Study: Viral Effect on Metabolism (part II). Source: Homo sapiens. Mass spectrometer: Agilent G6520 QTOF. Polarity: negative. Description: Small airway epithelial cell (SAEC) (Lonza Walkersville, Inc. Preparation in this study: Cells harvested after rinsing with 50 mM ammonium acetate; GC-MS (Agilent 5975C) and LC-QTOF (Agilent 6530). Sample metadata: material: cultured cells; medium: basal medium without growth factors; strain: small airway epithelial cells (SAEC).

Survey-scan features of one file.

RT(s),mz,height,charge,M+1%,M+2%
622,601.155,1.3e4,-,-,-
623,237.091,3.4e6,1,10,5
623,341.076,4.2e4,1,14,8
623,1039.315,1.0e4,1,43,-
623,1123.298,6.7e3,-,-,-
624,685.139,7.2e3,-,-,-
625,519.153,5.6e4,1,22,-
625,580.176,6.2e3,-,-,-
626,648.193,5.7e3,-,-,-
626,781.232,5.1e3,1,33,-
627,863.217,1.2e4,1,34,21
627,450.164,5.2e3,-,-,-
627,1145.278,4.6e3,1,44,-
629,235.076,8.1e3,-,-,-
629,521.151,7.0e3,-,-,-
630,259.073,1.6e5,1,10,6
630,388.115,2.3e4,1,18,9
630,449.161,2.1e4,-,-,-
630,603.137,1.2e4,1,22,17
631,885.198,7.7e3,1,32,23
631,425.061,5.0e3,1,18,-
632,982.995,5.1e4,1,21,-
632,1033.987,1.7e4,1,22,-
632,541.135,1.6e4,1,23,14
632,423.077,1.5e4,1,20,-
632,955.973,1.2e4,-,-,-
632,1040.041,1.1e4,1,26,-
632,1176.236,9.6e3,1,42,-
632,996.013,9.2e3,-,-,-
632,505.080,6.5e3,-,-,-
632,907.180,5.2e3,-,-,-
632,957.970,4.3e3,-,-,-
634,625.117,1.3e4,1,23,15
634,257.055,1.1e4,-,-,-
634,507.061,7.9e3,1,22,-
634,589.064,4.2e3,-,-,-
635,299.065,1.9e4,-,-,-
635,381.067,9.7e3,-,-,-
635,647.099,8.9e3,-,-,-
635,529.041,4.5e3,1,25,-
636,365.036,2.1e4,1,14,-
636,410.096,6.0e3,-,-,-
636,753.065,4.3e3,1,29,-
637,432.080,4.3e3,1,20,-
638,447.039,8.1e3,1,21,-
639,405.029,1.0e4,1,16,-
640,471.001,8.1e3,1,19,-
641,510.993,4.9e3,1,19,-
642,476.176,5.7e3,-,-,-
642,576.965,4.5e3,-,-,-
642,387.026,4.1e3,-,-,-
643,141.017,1.4e5,1,5,-
643,181.008,9.6e3,-,-,-
643,305.023,8.5e3,1,14,-
643,210.038,7.9e3,-,-,-
643,410.987,6.8e3,1,19,-
644,59.014,3.3e4,1,4,-
645,128.035,1.8e5,1,7,-
645,328.983,1.2e4,1,15,14
645,345.013,7.1e3,-,-,-
646,150.017,1.6e4,1,8,-
646,286.972,8.6e3,-,-,-
646,434.946,4.8e3,1,18,-
647,246.981,2.0e4,-,-,-
647,204.970,8.9e3,-,-,-
647,223.020,7.3e3,-,-,-
647,352.944,6.3e3,1,17,-
647,247.040,4.5e3,-,-,-
648,340.106,9.8e3,-,-,-
648,270.942,7.9e3,-,-,-
648,232.020,5.2e3,-,-,-
648,255.981,5.1e3,-,-,-
649,368.975,6.1e3,-,-,-
651,400.867,6.6e3,-,-,-
652,198.965,5.0e3,-,-,-
653,310.932,4.2e3,-,-,-
657,267.093,9.4e3,-,-,-
657,309.103,5.5e3,-,-,-
658,227.101,3.1e4,1,11,-
658,357.026,9.8e3,1,12,-
658,333.065,7.1e3,1,17,-
659,313.185,1.2e4,1,16,-
659,185.091,1.2e4,1,9,-
659,291.056,8.8e3,-,-,-
659,462.989,6.3e3,-,-,-
659,122.967,6.0e3,-,-,-
659,373.056,4.2e3,-,-,-
659,502.983,4.1e3,-,-,-
660,145.098,1.3e5,1,8,1
660,167.080,1.2e4,1,12,-
660,251.062,6.9e3,-,-,-
660,203.056,5.0e3,-,-,-
660,410.991,4.8e3,-,-,-
660,415.067,4.4e3,-,-,-
661,263.068,5.4e3,1,16,-
661,568.955,4.0e3,-,-,-
662,357.170,6.6e3,-,-,-
662,334.895,5.8e3,-,-,-
663,247.044,6.1e3,-,-,-
664,188.939,2.3e4,-,-,-
664,397.019,5.7e3,1,16,-
666,294.903,1.1e4,-,-,-
666,305.027,5.7e3,-,-,-
669,305.025,5.2e3,-,-,-
672,228.931,7.8e3,-,-,-
673,116.964,5.0e3,-,-,-
675,176.983,1.4e4,-,-,-
680,177.039,4.6e3,-,-,-
711,262.954,4.3e3,-,-,-
722,135.030,6.9e3,1,7,-
732,156.990,7.8e3,-,-,-
745,151.026,4.1e3,-,-,-
748,195.051,6.8e3,-,-,-
752,172.957,1.2e4,-,-,-
752,154.946,6.5e3,-,-,-
752,487.282,5.2e3,-,-,-
753,247.043,9.6e3,-,-,-
753,249.033,4.8e3,-,-,-
758,177.041,4.2e3,-,-,-
762,416.268,4.9e3,-,-,-
763,204.913,1.5e4,1,4,10
763,138.941,1.0e4,-,-,-
764,176.045,1.1e4,-,-,-
765,220.887,8.6e3,-,-,-
769,249.027,4.4e3,-,-,-
774,122.967,8.2e3,-,-,-
776,233.046,4.5e3,-,-,-
782,433.294,1.4e4,-,-,-
784,154.012,8.3e3,-,-,-
786,132.030,2.3e4,1,7,-
787,289.965,5.2e3,-,-,-
788,301.065,5.7e3,1,16,-
789,223.994,7.1e3,1,7,-
790,390.991,6.9e3,-,-,-
790,544.052,5.7e3,1,23,-
791,359.043,1.0e4,1,15,-
791,169.030,4.3e3,-,-,-
791,560.025,4.2e3,1,20,-
792,146.046,6.4e5,1,6,1
792,315.080,8.3e4,1,13,-
792,128.035,6.8e4,1,8,1
792,331.054,3.7e4,1,13,11
792,184.001,2.9e4,1,8,10
792,353.035,2.7e4,1,13,10
792,337.061,2.6e4,1,13,-
792,375.018,1.5e4,1,14,11
792,369.009,7.4e3,1,12,17
793,168.028,6.9e4,1,6,1
793,102.056,7.5e3,-,-,-
793,847.110,5.8e3,1,33,17
793,869.092,4.3e3,1,38,17
793,853.117,4.0e3,1,33,12
794,662.100,3.2e4,1,28,7
794,831.135,1.2e4,1,34,10
795,540.052,4.1e4,1,23,5
796,208.020,7.3e3,-,-,-
797,578.008,4.6e3,1,28,17
798,562.033,7.4e3,1,22,-
801,160.061,4.7e3,-,-,-
808,122.968,8.4e3,-,-,-
810,188.939,6.2e3,-,-,-
825,247.048,5.7e3,-,-,-
830,416.268,5.6e3,-,-,-
836,204.913,9.9e3,-,-,-
838,275.122,7.3e3,1,17,-
839,138.941,1.0e4,-,-,-
842,274.104,1.1e4,-,-,-
854,220.887,6.2e3,-,-,-
854,253.021,4.9e3,-,-,-
855,175.043,9.2e4,-,-,-
858,982.995,4.2e4,1,20,-
858,966.998,2.3e4,1,19,-
858,1033.987,1.4e4,1,19,-
858,955.973,9.1e3,1,21,34
858,1040.038,9.1e3,1,27,-
858,1176.236,8.9e3,1,35,-
858,996.012,7.2e3,1,22,-
858,806.988,5.6e3,-,-,-
861,176.045,1.1e4,-,-,-
880,387.995,4.5e3,-,-,-
882,228.099,5.5e3,1,15,-
883,306.076,9.1e5,1,12,6
883,344.031,4.4e4,1,13,15
883,272.088,3.6e4,1,12,-
883,635.140,2.9e4,1,27,15
883,366.013,1.5e4,1,17,-
883,657.123,9.7e3,1,26,18
883,673.097,9.6e3,1,26,25
883,695.079,5.0e3,1,33,26
883,288.065,4.9e3,1,23,-
884,328.058,8.4e4,1,14,7
884,651.115,1.6e4,1,28,23
884,143.046,8.6e3,1,9,-
884,128.035,7.4e3,-,-,-
884,254.076,4.9e3,1,21,-
885,350.040,1.4e4,1,15,11
885,381.987,4.3e3,-,-,-
887,177.041,5.5e3,-,-,-
892,248.972,1.3e4,-,-,-
897,249.025,4.3e3,-,-,-
900,345.079,3.0e4,1,16,13
900,172.036,2.9e4,2,17,-
900,367.060,9.8e3,1,17,-
900,383.034,5.3e3,1,15,24
906,247.051,5.0e3,1,16,-
908,285.046,4.4e3,1,24,-
911,338.084,7.4e3,1,23,18
918,329.031,1.2e4,1,14,-
925,188.057,9.5e3,-,-,-
925,218.067,4.6e3,1,20,-
926,174.045,8.4e3,-,-,-
928,161.045,1.3e4,1,10,-
930,353.049,8.0e3,1,24,11
930,238.978,4.3e3,-,-,-
931,129.020,4.0e3,-,-,-
932,147.030,1.3e4,-,-,-
936,117.018,5.9e3,-,-,-
937,133.014,1.3e5,1,5,1
937,115.004,2.9e4,1,4,-
938,71.014,5.3e3,-,-,-
939,188.980,6.0e3,-,-,-
940,112.040,1.1e4,1,9,-
946,628.055,1.6e4,1,21,-
946,229.013,4.8e3,1,11,-
947,606.073,8.0e4,1,20,6
947,644.029,8.3e3,1,23,15
947,302.533,4.2e3,2,27,-
948,171.007,7.0e3,-,-,-
951,265.043,5.4e4,-,-,-
952,96.970,7.0e3,-,-,-
952,289.033,6.6e3,-,-,-
953,603.002,8.8e3,1,17,15
954,565.046,8.9e4,1,18,6
954,259.022,5.0e4,1,8,2
954,587.028,1.6e4,1,20,6
959,322.044,8.8e3,-,-,-
961,425.079,9.3e3,1,18,14
971,323.028,1.2e4,1,12,-
972,346.055,1.0e5,1,13,3
972,384.010,6.7e3,1,18,12
973,368.037,1.3e4,-,-,-
978,202.975,8.6e3,1,9,-
979,165.019,8.0e5,1,8,1
979,121.030,7.0e5,1,7,1
979,77.040,4.4e4,1,7,-
979,353.027,1.7e4,1,19,5
979,143.012,4.2e3,-,-,-
980,187.001,1.9e4,1,12,-
994,604.068,4.8e3,1,31,-
1003,174.949,6.7e3,-,-,-
1009,611.144,2.2e4,1,28,17
1010,633.125,5.1e3,1,32,23
1025,362.050,1.4e4,1,16,-
1027,390.253,4.4e3,-,-,-
1034,247.055,4.3e3,-,-,-
1035,581.368,6.1e3,-,-,-
1055,343.072,6.5e3,-,-,-
1064,275.017,6.1e3,-,-,-
1068,197.040,6.9e4,1,1,2
1068,191.019,6.6e4,1,8,-
1068,116.025,9.1e3,-,-,-
1069,111.009,5.0e3,-,-,-
1079,579.025,8.8e3,1,21,7
1090,129.019,5.1e3,-,-,-
1099,402.010,1.5e4,-,-,-
1110,433.295,1.9e4,-,-,-
1117,402.993,2.1e4,1,12,5
1123,441.039,1.5e4,-,-,-
1124,426.021,1.8e5,1,13,3
1124,448.002,2.5e4,1,14,5
1124,463.976,1.1e4,1,16,12
1124,346.055,4.5e3,-,-,-
1134,434.296,5.9e3,-,-,-
1156,320.062,5.1e4,1,14,3
1156,302.051,2.9e4,1,14,3
1156,342.043,1.3e4,1,15,-
1156,240.051,7.6e3,1,8,-
1157,358.017,6.9e3,1,14,13
1161,338.989,1.1e4,1,8,-
1173,442.015,2.3e4,1,16,3
1173,463.996,4.2e3,1,18,-
1184,407.279,1.4e4,-,-,-
1190,503.954,5.6e3,1,18,-
1191,481.976,2.0e4,-,-,-
1193,275.220,1.2e4,-,-,-
1198,482.960,2.6e4,1,14,5
1198,504.937,8.8e3,-,-,-
1208,527.963,3.8e4,-,-,-
1209,426.021,1.2e4,1,14,4
1209,549.945,6.3e3,-,-,-
1209,587.972,4.6e3,1,33,-
1210,505.987,1.2e5,1,14,4
1210,543.942,1.0e4,1,16,13
1210,565.926,5.1e3,-,-,-
1210,529.959,4.6e3,-,-,-
1213,528.962,7.9e3,-,-,-
1266,543.958,8.8e3,1,21,10
1267,521.982,2.8e4,1,17,5
1427,396.864,7.1e3,-,-,-
1433,233.046,5.3e3,1,14,-
1435,982.995,1.9e4,1,18,3
1435,982.017,1.6e4,-,-,-
1435,1033.987,9.0e3,1,24,-
1435,1040.038,7.3e3,1,26,-
1435,955.972,4.3e3,1,21,37
1436,980.017,3.8e5,-,-,-
1436,1176.234,4.2e3,1,44,-
1436,996.011,4.1e3,1,26,-
1447,335.901,4.3e3,-,-,-
1455,336.898,1.5e4,-,-,-
1456,258.921,8.8e3,-,-,-
1457,285.047,5.6e3,1,21,-
1460,285.098,4.1e3,-,-,-
1462,156.947,4.5e3,-,-,-
1466,310.901,4.8e3,1,24,-
1483,253.020,5.0e3,-,-,-
1486,337.897,4.1e3,-,-,-
1487,155.947,5.6e3,-,-,-
1492,232.924,2.2e4,-,-,-
1503,194.951,6.6e3,-,-,-
1503,233.059,5.6e3,-,-,-
1503,116.970,5.0e3,-,-,-
1504,210.932,4.2e3,-,-,-
1505,172.969,8.1e4,-,-,-
1505,232.939,2.2e4,-,-,-
1505,292.908,9.9e3,-,-,-
1505,173.968,9.3e3,-,-,-
1505,396.886,7.2e3,-,-,-
1505,255.248,4.8e3,-,-,-
1505,337.918,4.0e3,-,-,-
1506,175.054,8.4e4,-,-,-
1506,154.957,5.1e4,-,-,-
1506,207.082,3.8e4,-,-,-
1506,433.319,8.8e3,-,-,-
1506,166.033,4.8e3,-,-,-
1514,165.019,5.2e4,-,-,-
1515,122.033,4.7e3,-,-,-
1521,474.841,4.1e3,-,-,-
1527,116.962,4.7e3,-,-,-
1528,121.030,5.0e4,-,-,-
1528,258.921,8.9e3,-,-,-
1529,233.924,4.1e3,-,-,-
1534,166.023,5.4e3,1,19,-
1539,336.898,1.5e4,-,-,-
1550,292.891,1.1e4,-,-,-
1563,194.940,6.6e3,-,-,-
1568,247.055,4.2e3,-,-,-
1569,310.901,5.1e3,-,-,-
1573,335.901,4.5e3,-,-,-
1591,232.924,2.3e4,-,-,-
1594,174.956,8.3e3,-,-,-
1594,155.947,7.6e3,-,-,-
1595,156.947,5.9e3,-,-,-
1598,136.937,1.6e4,-,-,-
1598,173.958,1.0e4,-,-,-
1599,172.958,9.3e4,-,-,-
1599,154.947,6.0e4,-,-,-
1605,459.310,4.9e3,-,-,-
1606,275.220,2.1e4,1,18,-
1606,435.286,5.9e3,-,-,-
1608,434.297,1.1e4,-,-,-
1608,315.253,4.8e3,1,29,-
1608,230.989,4.5e3,-,-,-
1609,407.280,2.4e4,1,27,-
1610,581.368,1.2e4,-,-,-
1610,449.290,6.0e3,-,-,-
1611,280.983,8.5e3,-,-,-
1611,235.182,6.6e3,-,-,-
1611,174.060,3.9e3,-,-,-
1612,433.296,3.7e4,-,-,-
1612,390.254,7.8e3,-,-,-
1612,476.336,5.6e3,-,-,-
1613,330.985,8.5e3,-,-,-
1613,394.975,5.5e3,-,-,-
1613,609.351,4.7e3,-,-,-
1613,582.370,4.2e3,-,-,-
1614,447.275,5.4e3,-,-,-
1616,380.976,5.1e3,-,-,-
1616,591.335,4.2e3,-,-,-
1617,416.269,5.8e3,-,-,-
1617,461.296,4.3e3,-,-,-
1618,253.021,9.2e3,-,-,-
1618,607.384,5.2e3,-,-,-
1618,271.031,4.6e3,-,-,-
1619,281.249,7.5e3,1,23,-
1620,265.149,2.4e4,1,14,7
1622,293.180,8.4e3,1,20,8
1623,248.973,7.2e4,1,4,-
1655,249.026,5.5e3,-,-,-
1663,1176.235,9.6e3,1,37,-
1706,249.026,6.7e3,-,-,-
1795,249.028,6.4e3,-,-,-
1846,249.027,6.5e3,-,-,-
1877,249.025,6.3e3,-,-,-
2086,982.992,7.1e4,1,20,4
2086,955.973,1.4e4,1,19,34
2086,1176.237,1.3e4,1,38,-
2086,1034.990,4.4e3,-,-,-
